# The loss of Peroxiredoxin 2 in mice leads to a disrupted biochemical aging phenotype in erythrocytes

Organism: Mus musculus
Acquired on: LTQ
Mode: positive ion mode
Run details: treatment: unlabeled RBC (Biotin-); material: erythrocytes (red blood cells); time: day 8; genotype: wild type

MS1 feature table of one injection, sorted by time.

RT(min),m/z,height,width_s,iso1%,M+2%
5.00,702.5,1.5e4,2,-,-
5.00,650.2,1.3e4,3,-,-
5.00,642.4,1.3e4,3,-,-
5.01,129.1,7.2e4,93,-,-
5.01,465.0,4.6e4,3,-,-
5.01,463.8,4.6e4,2,-,-
5.01,466.0,3.2e4,2,-,-
5.01,113.2,1.9e4,6,-,-
5.01,469.3,1.8e4,2,-,-
5.01,462.7,1.7e4,2,-,-
5.01,466.8,1.6e4,5,-,-
5.01,638.2,1.3e4,5,-,-
5.01,550.7,1.2e4,5,-,-
5.02,517.4,3.4e4,2,-,-
5.02,309.2,3.0e4,4,-,-
5.02,242.2,2.9e4,7,-,-
5.02,512.3,2.7e4,3,40,-
5.02,806.9,1.5e4,3,-,-
5.02,156.2,1.2e4,7,-,-
5.02,432.1,5.7e4,2,-,-
5.02,244.1,4.7e4,4,-,-
5.02,702.0,1.2e4,6,-,-
5.02,506.4,1.1e4,3,-,-
5.03,607.6,1.7e4,5,-,-
5.03,763.7,1.5e4,4,-,-
5.04,247.3,5.4e4,2,-,-
5.04,806.0,3.0e4,3,-,-
5.04,530.4,1.7e4,3,-,-
5.04,672.9,1.5e4,7,-,-
5.04,671.2,1.4e4,3,-,-
5.04,792.1,1.1e4,4,-,-
5.05,202.0,9.2e4,6,-,-
5.05,690.4,8.5e4,2,45,22
5.05,316.3,8.1e4,3,-,-
5.05,243.2,7.8e4,2,-,-
5.05,317.4,3.3e4,3,-,-
5.05,334.2,2.9e4,5,-,-
5.05,320.2,2.7e4,4,-,-
5.05,689.5,2.1e4,2,-,-
5.05,550.1,1.6e4,5,-,-
